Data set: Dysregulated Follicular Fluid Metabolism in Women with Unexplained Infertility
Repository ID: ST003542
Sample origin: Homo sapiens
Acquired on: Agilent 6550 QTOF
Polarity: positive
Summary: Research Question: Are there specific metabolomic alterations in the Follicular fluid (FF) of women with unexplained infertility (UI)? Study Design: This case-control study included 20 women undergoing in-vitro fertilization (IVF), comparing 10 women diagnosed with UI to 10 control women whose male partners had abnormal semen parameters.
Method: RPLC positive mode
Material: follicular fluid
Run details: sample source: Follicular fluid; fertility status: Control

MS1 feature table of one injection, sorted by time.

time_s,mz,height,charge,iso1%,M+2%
319,180.103,2.5e3,-,-,-
319,128.022,2.3e3,-,-,-
319,173.131,2.2e3,-,-,-
319,371.198,1.9e3,-,-,-
322,281.191,9.9e3,-,-,-
322,375.211,9.4e3,-,-,-
322,357.201,7.0e3,-,-,-
322,339.191,6.4e3,1,36,-
322,237.145,6.2e3,-,-,-
322,257.114,6.1e3,-,-,-
322,211.108,4.6e3,-,-,-
322,214.050,4.6e3,-,-,-
322,201.123,4.2e3,-,-,-
322,183.113,4.0e3,-,-,-
322,226.141,3.4e3,-,-,-
322,376.219,2.9e3,-,-,-
322,293.134,2.9e3,-,-,-
322,233.114,2.5e3,-,-,-
322,173.093,2.5e3,-,-,-
322,249.145,2.5e3,-,-,-
322,320.080,2.4e3,-,-,-
322,184.130,2.2e3,-,-,-
322,367.204,2.1e3,-,-,-
322,331.224,2.0e3,-,-,-
322,369.219,1.9e3,-,-,-
325,179.103,1.3e4,-,-,-
325,216.120,1.3e4,-,-,-
325,236.086,1.2e4,-,-,-
325,333.148,1.2e4,-,-,-
325,231.131,1.1e4,-,-,-
325,226.177,1.0e4,-,-,-
325,214.104,9.9e3,-,-,-
325,428.243,4.6e3,-,-,-
325,258.202,3.7e3,-,-,-
325,171.078,3.2e3,-,-,-
325,214.177,3.2e3,-,-,-
325,373.196,3.0e3,-,-,-
325,283.149,2.2e3,-,-,-
325,263.123,2.0e3,-,-,-
325,266.170,1.8e3,-,-,-
329,416.066,9.1e3,-,-,-
329,331.132,7.4e3,-,-,-
329,684.165,7.2e3,-,-,-
329,198.182,3.5e3,-,-,-
329,380.100,3.1e3,-,-,-
329,189.087,2.7e3,-,-,-
329,293.168,2.7e3,-,-,-
329,245.111,2.6e3,-,-,-
329,339.138,2.3e3,-,-,-
329,276.131,2.2e3,-,-,-
329,237.180,1.7e3,-,-,-
332,533.299,1.4e4,1,33,-
332,139.110,8.2e3,-,-,-
332,309.126,8.1e3,-,-,-
332,242.150,8.0e3,-,-,-
332,356.257,6.6e3,-,-,-
332,230.070,6.5e3,-,-,-
332,203.048,5.7e3,-,-,-
332,183.077,5.7e3,-,-,-
332,227.124,4.8e3,-,-,-
332,682.168,4.7e3,-,-,-
332,265.178,4.0e3,-,-,-
332,174.182,3.5e3,-,-,-
332,269.170,3.0e3,-,-,-
332,295.205,2.8e3,-,-,-
332,457.320,2.5e3,-,-,-
332,315.117,2.0e3,-,-,-
334,137.094,1.3e4,-,-,-
334,331.168,1.3e4,-,-,-
334,372.069,9.7e3,-,-,-
334,229.141,8.6e3,-,-,-
334,197.114,8.1e3,-,-,-
334,152.024,6.4e3,-,-,-
334,253.148,6.4e3,-,-,-
334,278.207,6.1e3,-,-,-
334,168.136,6.0e3,-,-,-
334,165.044,4.8e3,-,-,-
334,505.305,4.5e3,-,-,-
334,271.176,4.2e3,-,-,-
334,431.201,3.5e3,-,-,-
334,393.077,3.4e3,-,-,-
334,302.134,3.3e3,-,-,-
334,121.026,3.3e3,-,-,-
334,541.340,3.1e3,-,-,-
334,116.060,2.7e3,-,-,-
334,192.136,2.2e3,-,-,-
334,178.082,2.1e3,-,-,-
334,427.225,1.9e3,-,-,-
334,374.209,1.7e3,-,-,-
338,167.068,1.6e4,-,-,-
338,334.216,1.5e4,1,20,-
338,342.209,1.3e4,1,20,-
338,257.134,1.2e4,-,-,-
338,169.119,1.1e4,-,-,-
338,299.215,1.1e4,-,-,-
338,300.177,1.1e4,-,-,-
338,474.228,8.7e3,-,-,-
338,255.119,7.9e3,-,-,-
338,165.008,7.5e3,-,-,-
338,163.030,6.7e3,-,-,-
338,722.278,6.4e3,-,-,-
338,189.043,5.5e3,-,-,-
338,345.145,4.4e3,-,-,-
338,306.187,4.4e3,-,-,-
338,322.162,2.4e3,-,-,-
338,315.173,2.3e3,-,-,-
338,169.082,1.8e3,-,-,-
340,291.118,1.5e4,1,21,-
340,325.217,1.4e4,-,-,-
340,341.213,1.4e4,-,-,-
340,499.331,1.3e4,1,28,-
340,250.170,1.1e4,2,26,-
340,120.055,7.3e3,-,-,-
340,137.130,4.1e3,-,-,-
340,231.097,3.6e3,-,-,-
340,173.056,2.4e3,-,-,-
340,430.260,2.3e3,-,-,-
340,273.106,2.2e3,-,-,-
340,719.267,2.2e3,-,-,-
340,335.101,1.9e3,-,-,-
345,309.222,1.0e4,-,-,-
345,621.342,9.5e3,-,-,-
345,426.161,5.3e3,1,41,-
345,147.062,4.9e3,-,-,-
345,251.169,4.0e3,-,-,-
345,377.176,3.9e3,-,-,-
345,263.087,3.5e3,-,-,-
345,185.093,3.2e3,-,-,-
345,297.194,3.1e3,-,-,-
345,267.153,2.8e3,-,-,-
345,370.273,2.7e3,-,-,-
345,102.045,2.7e3,-,-,-
345,298.198,2.5e3,-,-,-
345,104.059,2.5e3,-,-,-
348,477.224,1.6e4,-,-,-
348,369.164,1.6e4,1,27,-
348,290.228,1.5e4,-,-,-
348,501.346,1.3e4,1,25,-
348,472.268,1.1e4,-,-,-
348,333.162,9.0e3,-,-,-
348,345.183,6.7e3,-,-,-
348,172.166,6.7e3,-,-,-
348,184.167,6.5e3,-,-,-
348,455.242,5.2e3,-,-,-
348,790.369,4.8e3,1,64,-
348,285.199,4.2e3,-,-,-
348,444.234,4.1e3,-,-,-
348,313.208,3.7e3,-,-,-
348,183.134,3.4e3,-,-,-
348,795.324,3.2e3,-,-,-
348,184.039,3.0e3,-,-,-
348,324.176,3.0e3,-,-,-
348,145.047,2.3e3,-,-,-
348,471.125,2.2e3,-,-,-
350,355.227,1.3e4,-,-,-
350,466.216,1.1e4,1,34,-
350,237.108,7.3e3,-,-,-
350,193.134,7.0e3,-,-,-
350,464.185,6.3e3,-,-,-
350,274.196,5.2e3,-,-,-
350,202.104,4.6e3,-,-,-
350,253.140,4.2e3,-,-,-
350,424.107,4.2e3,-,-,-
350,153.125,3.6e3,-,-,-
350,476.254,3.4e3,-,-,-
350,459.279,2.8e3,-,-,-
350,351.208,1.9e3,-,-,-
354,244.223,1.2e4,-,-,-
354,375.194,1.0e4,-,-,-
354,186.182,7.2e3,-,-,-
354,370.239,7.0e3,-,-,-
354,339.230,5.7e3,-,-,-
354,413.172,4.8e3,-,-,-
354,221.150,4.4e3,-,-,-
354,129.053,4.0e3,-,-,-
357,158.187,1.3e4,-,-,-
357,386.235,1.2e4,-,-,-
357,391.189,9.1e3,-,-,-
357,320.217,9.0e3,-,-,-
357,283.147,8.0e3,-,-,-
357,458.229,7.8e3,-,-,-
357,191.103,7.4e3,-,-,-
357,398.092,4.3e3,-,-,-
357,207.097,3.7e3,-,-,-
357,474.285,2.4e3,-,-,-
357,233.149,2.1e3,-,-,-
361,407.219,1.3e4,-,-,-
361,301.161,1.2e4,1,33,-
361,318.187,1.0e4,-,-,-
361,338.227,8.4e3,-,-,-
361,319.184,4.9e3,-,-,-
361,142.120,4.8e3,-,-,-
361,165.125,4.3e3,-,-,-
361,330.187,3.3e3,-,-,-
361,536.204,3.2e3,-,-,-
361,504.275,3.0e3,-,-,-
361,128.021,2.3e3,-,-,-
361,376.265,2.3e3,-,-,-
364,197.093,1.4e4,1,17,-
364,400.253,1.3e4,-,-,-
